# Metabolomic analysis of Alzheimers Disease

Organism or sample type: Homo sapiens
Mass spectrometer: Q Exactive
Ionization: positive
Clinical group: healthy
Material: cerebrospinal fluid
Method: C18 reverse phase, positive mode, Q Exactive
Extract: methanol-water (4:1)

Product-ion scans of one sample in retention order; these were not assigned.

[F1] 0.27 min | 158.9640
58.954 | 5%
70.066 | 2%
80.949 | 3%
82.946 | 3%
90.977 | 100%
98.919 | 4%
117.991 | 29%
136.001 | 26%

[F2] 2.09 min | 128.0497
70.994 | 3%
82.066 | 10%
83.086 | 6%
86.097 | 4%
91.055 | 5%
95.050 | 5%
100.025 | 6%
105.004 | 5%
110.060 | 5%
128.050 | 100%

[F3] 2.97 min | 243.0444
56.966 | 6%
102.092 | 3%
160.990 | 2%
179.002 | 14%
197.012 | 100%
215.023 | 40%
220.028 | 6%

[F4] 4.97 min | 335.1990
81.071 | 5%
95.086 | 2%
105.070 | 100%
121.102 | 2%
123.117 | 3%
139.073 | 6%
202.107 | 2%
229.120 | 8%
231.136 | 4%
243.136 | 6%
271.122 | 3%
277.177 | 3%
317.212 | 5%
317.248 | 4%
335.197 | 51%

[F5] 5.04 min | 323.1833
58.066 | 2%
81.070 | 5%
88.989 | 2%
93.070 | 3%
95.050 | 2%
95.086 | 3%
97.065 | 2%
102.092 | 2%
107.050 | 3%
117.069 | 2%
121.048 | 2%
121.102 | 2%
123.118 | 3%
145.051 | 2%
171.126 | 2%
202.108 | 5%
231.833 | 2%
241.979 | 2%
263.199 | 2%
305.211 | 5%
323.183 | 100%

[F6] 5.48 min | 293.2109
57.071 | 6%
67.055 | 11%
69.071 | 10%
79.055 | 7%
81.071 | 20%
83.050 | 5%
83.086 | 6%
91.055 | 6%
93.071 | 11%
95.086 | 21%
97.065 | 15%
97.102 | 6%
105.070 | 5%
107.086 | 12%
109.101 | 11%
113.060 | 10%
119.086 | 6%
121.101 | 11%
123.081 | 5%
123.117 | 7%
125.060 | 28%
131.086 | 6%
133.101 | 7%
135.117 | 8%
137.096 | 6%
139.076 | 7%
143.071 | 11%
145.101 | 5%
147.117 | 6%
149.096 | 5%
223.206 | 8%
247.206 | 5%
257.190 | 5%
265.217 | 14%
275.201 | 21%
293.210 | 100%

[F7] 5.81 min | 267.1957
55.055 | 4%
57.071 | 13%
67.055 | 10%
69.071 | 13%
71.050 | 5%
71.086 | 10%
81.071 | 21%
83.050 | 5%
83.086 | 8%
93.070 | 5%
95.050 | 4%
95.086 | 24%
97.065 | 6%
97.102 | 4%
105.070 | 6%
107.086 | 8%
109.065 | 8%
109.102 | 11%
113.060 | 5%
119.086 | 6%
121.101 | 5%
123.081 | 6%
123.117 | 8%
125.060 | 4%
133.101 | 6%
135.117 | 5%
141.127 | 6%
147.117 | 5%
161.132 | 5%
189.163 | 5%
207.174 | 12%
221.190 | 19%
225.185 | 64%
239.201 | 11%
249.185 | 36%
267.195 | 100%

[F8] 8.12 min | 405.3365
55.055 | 13%
57.071 | 13%
67.055 | 33%
69.071 | 26%
71.087 | 8%
79.055 | 13%
81.071 | 58%
83.050 | 26%
83.086 | 24%
85.029 | 10%
91.055 | 10%
93.070 | 30%
95.086 | 75%
97.102 | 22%
99.045 | 8%
105.071 | 8%
107.086 | 21%
109.102 | 42%
111.045 | 100%
119.086 | 11%
120.081 | 12%
121.102 | 31%
123.117 | 19%
125.060 | 14%
129.055 | 14%
131.086 | 12%
135.081 | 10%
135.117 | 24%
139.076 | 10%
145.102 | 11%
149.133 | 9%
153.092 | 9%
369.316 | 9%
377.343 | 10%
387.326 | 21%
405.334 | 76%

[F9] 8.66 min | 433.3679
55.055 | 15%
57.071 | 11%
67.055 | 35%
69.071 | 23%
71.087 | 10%
79.055 | 11%
81.071 | 62%
83.050 | 23%
83.086 | 29%
85.029 | 15%
93.070 | 29%
95.086 | 65%
97.102 | 23%
99.045 | 9%
105.071 | 9%
107.086 | 26%
109.102 | 38%
111.045 | 100%
119.086 | 11%
121.102 | 35%
123.118 | 12%
125.060 | 17%
129.055 | 13%
131.086 | 15%
133.102 | 9%
135.081 | 10%
135.117 | 25%
137.133 | 9%
139.076 | 9%
145.102 | 9%
149.133 | 15%
153.092 | 11%
397.349 | 11%
405.374 | 9%
415.355 | 26%
433.367 | 58%

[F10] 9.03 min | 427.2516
57.071 | 3%
71.086 | 3%
81.071 | 11%
83.086 | 4%
85.102 | 4%
95.086 | 4%
97.102 | 3%
109.102 | 4%
123.118 | 2%
197.012 | 20%
198.991 | 17%
201.120 | 2%
213.007 | 27%
214.986 | 49%
215.007 | 3%
217.002 | 3%
229.002 | 100%
230.982 | 7%
231.018 | 8%
231.859 | 3%
232.997 | 33%
247.012 | 38%
248.992 | 10%
265.074 | 18%
276.222 | 3%
279.091 | 9%
281.070 | 23%
295.087 | 9%
297.064 | 23%
299.081 | 4%
315.076 | 5%
347.152 | 4%
427.252 | 100%

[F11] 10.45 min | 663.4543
57.071 | 22%
147.117 | 2%
251.046 | 3%
327.078 | 29%
383.141 | 53%
439.204 | 72%
495.267 | 100%
551.329 | 42%
607.391 | 16%
663.446 | 2%

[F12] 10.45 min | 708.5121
57.071 | 14%
327.079 | 10%
383.141 | 33%
439.203 | 65%
495.267 | 100%
551.329 | 37%
607.393 | 33%
663.456 | 16%

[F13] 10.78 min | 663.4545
57.071 | 33%
327.078 | 51%
383.141 | 76%
439.204 | 100%
495.267 | 80%
551.329 | 66%
607.391 | 22%
663.450 | 3%

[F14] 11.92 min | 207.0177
115.964 | 100%
116.972 | 6%
133.975 | 46%
156.991 | 7%
165.991 | 9%
184.002 | 15%

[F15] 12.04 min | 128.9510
59.931 | 14%
69.934 | 4%
70.943 | 2%
77.002 | 11%
85.007 | 56%
86.007 | 100%
94.013 | 8%
95.012 | 11%
111.969 | 27%
118.968 | 13%
122.020 | 40%
123.966 | 3%
